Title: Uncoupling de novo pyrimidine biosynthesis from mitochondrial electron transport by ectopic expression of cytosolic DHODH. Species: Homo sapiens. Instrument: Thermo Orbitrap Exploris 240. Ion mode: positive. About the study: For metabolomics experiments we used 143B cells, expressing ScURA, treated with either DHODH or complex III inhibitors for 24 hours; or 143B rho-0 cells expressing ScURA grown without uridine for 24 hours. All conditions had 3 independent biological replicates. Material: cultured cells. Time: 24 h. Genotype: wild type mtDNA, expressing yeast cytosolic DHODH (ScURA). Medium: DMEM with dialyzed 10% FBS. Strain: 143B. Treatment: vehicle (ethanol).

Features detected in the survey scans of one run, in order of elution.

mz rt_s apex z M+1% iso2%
166.107 92 1.2e5 - - -
208.133 92 1.2e5 - - -
99.092 92 1.1e5 - - -
154.123 92 1.1e5 - - -
216.159 93 9.3e5 - - -
256.175 93 7.6e5 - - -
184.133 93 7.2e5 - - -
217.155 93 7.1e5 - - -
228.123 93 4.5e5 - - -
185.117 93 3.5e5 - - -
202.086 93 3.3e5 - - -
218.139 93 3.2e5 - - -
284.197 93 3.2e5 - - -
165.091 93 3.0e5 - - -
244.154 93 2.9e5 - - -
202.144 93 2.9e5 - - -
212.128 93 2.6e5 - - -
122.096 93 2.4e5 - - -
200.128 93 2.4e5 - - -
199.096 93 2.4e5 - - -
261.121 93 2.4e5 - - -
240.123 93 2.2e5 - - -
182.118 93 2.2e5 - - -
216.123 93 2.2e5 - - -
168.102 93 2.2e5 - - -
126.091 93 2.2e5 - - -
232.154 93 2.0e5 - - -
199.133 93 2.0e5 - - -
181.086 93 2.0e5 - - -
257.150 93 1.9e5 - - -
178.086 93 1.9e5 - - -
214.144 93 1.8e5 - - -
201.112 93 1.8e5 - - -
236.128 93 1.7e5 - - -
258.134 93 1.5e5 - - -
225.196 93 1.5e5 - - -
164.071 93 1.5e5 - - -
133.086 93 1.5e5 - - -
142.123 93 1.5e5 - - -
224.128 93 1.5e5 - - -
85.065 93 1.4e5 - - -
127.075 93 1.4e5 - - -
121.101 93 1.4e5 - - -
242.139 93 1.4e5 - - -
139.075 93 1.3e5 - - -
140.107 93 1.3e5 - - -
158.117 93 1.2e5 - - -
187.096 93 1.2e5 - - -
232.118 93 1.2e5 - - -
234.134 93 1.2e5 - - -
196.133 93 1.1e5 - - -
210.112 93 1.1e5 - - -
125.060 93 9.6e4 - - -
186.112 94 9.0e5 - - -
229.155 94 8.9e5 - - -
170.118 94 6.7e5 - - -
307.115 94 6.0e5 - - -
219.113 94 4.8e5 - - -
165.076 94 4.2e5 - - -
188.128 94 4.1e5 - - -
192.069 94 3.9e5 - - -
225.123 94 3.1e5 - - -
194.081 94 3.1e5 - - -
196.097 94 3.0e5 - - -
215.139 94 2.5e5 - - -
388.196 94 2.4e5 - - -
132.102 94 2.3e5 - - -
204.123 94 2.1e5 - - -
166.086 94 2.1e5 - - -
189.123 94 1.8e5 - - -
209.102 94 1.8e5 - - -
222.112 94 1.8e5 - - -
302.160 94 1.7e5 - - -
246.134 94 1.7e5 - - -
267.145 94 1.6e5 - - -
155.070 94 1.6e5 - - -
260.149 94 1.6e5 - - -
226.107 94 1.5e5 - - -
135.102 94 1.0e5 - - -
154.086 94 9.4e4 - - -
227.175 95 8.6e5 1 13 -
353.117 95 6.4e5 1 18 -
413.266 95 1.7e5 - - -
168.069 95 1.6e5 - - -
101.071 95 1.3e5 - - -
212.101 95 1.1e5 - - -
213.093 95 1.1e5 - - -
158.081 95 9.9e4 - - -
330.191 96 5.0e5 - - -
156.981 96 2.9e5 - - -
494.348 96 1.8e5 - - -
375.098 96 1.3e5 - - -
146.096 96 1.2e5 - - -
315.159 96 1.2e5 - - -
156.991 96 1.0e5 - - -
160.097 96 9.6e4 - - -
157.988 96 7.5e4 - - -
151.096 97 8.4e5 - - -
194.118 97 7.2e5 - - -
86.060 97 4.1e5 - - -
216.066 97 2.8e5 - - -
158.096 97 2.1e5 - - -
168.123 97 2.0e5 - - -
72.081 97 1.5e5 - - -
274.274 97 1.3e5 - - -
115.123 97 1.2e5 - - -
220.935 97 1.1e5 - - -
176.971 97 1.0e5 - - -
266.013 97 9.9e4 - - -
705.526 97 8.0e4 - - -
235.080 98 2.4e5 - - -
206.139 98 2.0e5 - - -
232.112 98 9.7e4 - - -
97.991 98 7.9e4 - - -
427.154 98 7.4e4 - - -
125.107 98 6.5e4 - - -
74.096 99 6.6e5 - - -
251.139 99 1.7e5 - - -
331.195 99 7.2e4 - - -
255.232 99 6.9e4 - - -
176.092 99 6.2e4 - - -
212.089 100 2.0e5 - - -
264.082 100 1.1e5 - - -
146.027 100 7.8e4 - - -
112.076 100 7.3e4 - - -
257.153 100 6.9e4 - - -
769.594 100 6.4e4 - - -
202.107 101 5.2e5 1 12 -
143.082 101 3.4e5 - - -
184.097 101 2.5e5 - - -
453.188 101 2.0e5 - - -
355.064 101 1.9e5 - - -
423.183 101 1.4e5 - - -
410.041 101 1.2e5 - - -
90.055 101 9.4e4 - - -
193.095 101 8.6e4 - - -
198.953 101 8.0e4 - - -
226.926 101 8.0e4 - - -
755.540 101 7.1e4 - - -
354.036 101 6.8e4 - - -
213.101 101 6.8e4 - - -
134.081 101 6.4e4 - - -
156.081 102 3.4e5 - - -
146.165 102 1.7e5 - - -
152.107 102 1.5e5 - - -
102.091 102 1.1e5 - - -
138.091 102 1.0e5 - - -
146.980 102 9.3e4 - - -
102.128 102 8.2e4 - - -
139.050 102 7.3e4 - - -
194.102 102 6.5e4 - - -
140.071 102 6.0e4 - - -
172.097 102 8.4e5 1 9 -
113.107 102 1.8e5 - - -
70.065 102 9.7e4 - - -
115.088 102 9.6e4 - - -
258.074 102 8.3e4 - - -
191.082 102 8.3e4 - - -
139.123 102 6.5e4 - - -
159.113 102 6.0e4 - - -
100.039 103 1.3e5 - - -
128.071 103 7.9e4 - - -
509.185 103 7.2e4 - - -
106.086 103 6.8e4 - - -
124.076 103 6.6e4 - - -
114.095 103 6.2e4 - - -
212.089 104 1.7e5 - - -
160.076 104 1.6e5 - - -
167.154 104 1.4e5 - - -
236.073 104 1.3e5 - - -
173.071 104 7.2e4 - - -
131.082 104 6.8e4 - - -
210.196 105 9.7e4 - - -
212.102 106 1.1e5 - - -
89.107 106 7.7e4 - - -
253.216 106 6.6e4 - - -
271.075 107 9.0e4 - - -
114.094 108 8.6e4 - - -
144.982 109 1.8e5 - - -
299.258 109 6.9e4 - - -
250.051 110 6.0e5 - - -
445.165 110 3.7e5 1 15 9
171.116 110 7.0e4 - - -
110.060 111 1.3e5 - - -
166.975 112 1.1e5 - - -
296.052 112 1.1e5 - - -
128.954 113 2.2e5 - - -
256.059 114 9.3e4 - - -
467.147 114 6.1e4 - - -
212.033 115 1.5e5 - - -
319.055 115 6.8e4 - - -
167.093 118 1.8e5 - - -
242.100 121 3.9e5 - - -
305.124 121 3.6e5 1 14 -
264.082 122 6.9e4 - - -
331.002 123 7.4e4 - - -
432.280 146 8.6e4 - - -
663.454 146 8.3e4 - - -
85.076 147 1.1e6 - - -
98.071 147 5.2e5 - - -
74.060 147 3.8e5 - - -
101.071 147 2.3e5 - - -
103.087 147 1.5e5 - - -
99.055 147 1.0e5 - - -
336.181 147 8.7e4 - - -
122.071 147 8.4e4 - - -
702.563 147 6.2e4 - - -
101.035 147 6.1e4 - - -
225.196 148 2.0e5 - - -
251.185 148 1.3e5 - - -
193.143 148 1.0e5 - - -
703.575 148 2.3e5 1 47 -
170.096 148 1.4e5 - - -
244.191 148 1.4e5 - - -
331.202 148 9.4e4 - - -
476.307 148 7.2e4 - - -
174.128 148 6.2e4 - - -
214.253 149 5.6e5 1 17 -
227.175 149 3.4e5 1 9 -
272.258 149 2.8e5 - - -
313.176 149 2.2e5 - - -
496.340 149 1.8e5 - - -
400.244 149 1.5e5 - - -
318.300 149 1.2e5 - - -
332.186 149 1.1e5 - - -
302.305 149 8.7e4 - - -
261.131 149 6.2e4 - - -
202.180 150 7.0e5 - - -
206.139 150 6.7e5 - - -
96.044 150 4.5e5 - - -
237.123 150 3.9e5 - - -
244.263 150 3.4e5 - - -
285.133 150 2.8e5 - - -
262.144 150 2.4e5 - - -
311.185 150 2.3e5 - - -
399.213 150 2.3e5 - - -
283.122 150 2.3e5 - - -
209.154 150 2.1e5 - - -
284.197 150 2.0e5 - - -
165.076 150 1.9e5 - - -
230.175 150 1.9e5 - - -
284.295 150 1.9e5 - - -
126.091 150 1.8e5 - - -
392.218 150 1.6e5 - - -
127.087 150 1.6e5 - - -
136.062 150 1.6e5 - - -
334.295 150 1.5e5 - - -
260.128 150 1.5e5 - - -
212.164 150 1.4e5 - - -
187.144 150 1.4e5 - - -
175.086 150 1.4e5 - - -
240.171 150 1.3e5 - - -
156.138 150 1.2e5 - - -
152.107 150 1.2e5 - - -
256.166 150 1.2e5 - - -
388.394 150 1.1e5 - - -
285.098 150 1.0e5 - - -
131.118 150 9.9e4 - - -
302.160 150 9.8e4 - - -
193.134 150 9.8e4 - - -
272.295 150 9.6e4 - - -
155.118 150 9.3e4 - - -
288.253 150 9.1e4 - - -
383.218 150 8.7e4 - - -
111.055 150 7.3e4 - - -
290.269 150 7.1e4 - - -
182.118 150 6.9e4 - - -
330.264 150 6.8e4 - - -
411.358 150 6.6e4 - - -
169.133 150 6.4e4 - - -
224.149 150 6.1e4 - - -
219.134 151 1.1e6 - - -
204.123 151 8.6e5 - - -
148.043 151 8.5e5 - - -
159.076 151 8.3e5 - - -
223.118 151 8.2e5 1 13 28
209.102 151 7.5e5 - - -
253.128 151 7.0e5 - - -
326.207 151 6.7e5 - - -
198.112 151 5.9e5 - - -
188.128 151 5.7e5 - - -
188.092 151 5.4e5 - - -
198.149 151 5.0e5 - - -
270.155 151 4.9e5 - - -
166.086 151 4.8e5 - - -
184.133 151 4.6e5 - - -
214.107 151 4.1e5 - - -
294.145 151 3.8e5 - - -
369.213 151 3.8e5 - - -
250.128 151 3.7e5 - - -
314.181 151 3.7e5 - - -
140.071 151 3.5e5 - - -
69.045 151 3.2e5 - - -
223.108 151 3.2e5 - - -
247.111 151 3.1e5 - - -
116.107 151 3.0e5 - - -
204.087 151 2.9e5 - - -
295.165 151 2.9e5 1 21 -
414.333 151 2.8e5 - - -
343.198 151 2.7e5 - - -
217.155 151 2.7e5 - - -
194.081 151 2.7e5 - - -
147.076 151 2.6e5 - - -
132.102 151 2.6e5 - - -
161.092 151 2.5e5 - - -
253.118 151 2.4e5 - - -
228.123 151 2.3e5 - - -
144.065 151 2.3e5 - - -
280.129 151 2.2e5 - - -
216.159 151 2.2e5 - - -
91.054 151 2.1e5 - - -
142.086 151 2.0e5 - - -
152.071 151 2.0e5 - - -
89.071 151 2.0e5 - - -
231.170 151 2.0e5 - - -
186.112 151 1.8e5 - - -
316.285 151 1.8e5 - - -
212.128 151 1.8e5 - - -
130.086 151 1.8e5 - - -
171.102 151 1.8e5 - - -
202.144 151 1.8e5 - - -
186.076 151 1.7e5 - - -
373.208 151 1.7e5 - - -
263.096 151 1.6e5 - - -
232.118 151 1.6e5 - - -
342.202 151 1.5e5 - - -
156.102 151 1.5e5 - - -
240.123 151 1.5e5 - - -
428.373 151 1.5e5 - - -
213.123 151 1.5e5 - - -
183.101 151 1.4e5 - - -
117.102 151 1.4e5 - - -
430.389 151 1.4e5 - - -
180.102 151 1.4e5 - - -
217.107 151 1.3e5 - - -
244.154 151 1.3e5 - - -
230.139 151 1.3e5 - - -
216.123 151 1.3e5 - - -
274.274 151 1.3e5 - - -
196.097 151 1.3e5 - - -
222.112 151 1.2e5 - - -
302.150 151 1.2e5 - - -
154.086 151 1.2e5 - - -
833.937 151 1.2e5 2 104 -
180.065 151 1.2e5 - - -
86.096 151 1.2e5 - - -
199.096 151 1.1e5 - - -
83.060 151 1.1e5 - - -
218.102 151 1.1e5 - - -
116.071 151 1.1e5 - - -
200.128 151 9.6e4 - - -
257.150 151 9.4e4 - - -
298.347 151 9.2e4 - - -
182.081 151 8.9e4 - - -
210.112 151 8.3e4 - - -
181.133 151 8.1e4 - - -
242.139 151 7.9e4 - - -
76.075 151 7.8e4 - - -
342.373 151 7.4e4 - - -
195.113 151 6.9e4 - - -
227.128 151 6.8e4 - - -
112.076 151 6.8e4 - - -
244.118 151 6.8e4 - - -
197.128 151 6.6e4 - - -
340.357 151 6.4e4 - - -
356.192 151 6.1e4 - - -
238.107 151 6.1e4 - - -
150.055 152 8.8e5 - - -
190.107 152 8.5e5 - - -
129.066 152 8.0e5 - - -
260.160 152 7.9e5 1 12 -
139.050 152 7.3e5 - - -
509.185 152 3.6e5 - - -
246.170 152 3.5e5 - - -
172.097 152 2.7e5 - - -
402.358 152 2.7e5 - - -
478.108 152 2.6e5 - - -
252.109 152 1.9e5 - - -
174.112 152 1.6e5 - - -
269.161 152 1.4e5 - - -
217.118 152 1.4e5 - - -
245.099 152 1.3e5 - - -
140.082 152 1.3e5 - - -
128.071 152 1.2e5 - - -
806.253 152 1.1e5 - - -
806.053 152 1.1e5 - - -
279.134 152 1.0e5 - - -
224.128 152 8.9e4 - - -
158.081 152 8.7e4 - - -
199.108 152 6.1e4 - - -
194.085 153 1.0e6 - - -
315.301 153 7.4e4 - - -
304.311 154 1.5e5 - - -
212.099 154 1.5e5 - - -
203.103 154 1.3e5 - - -
213.095 154 6.1e4 - - -
225.085 155 8.7e4 - - -
413.266 156 6.2e4 - - -
156.981 157 1.7e5 - - -
436.342 158 1.1e5 - - -
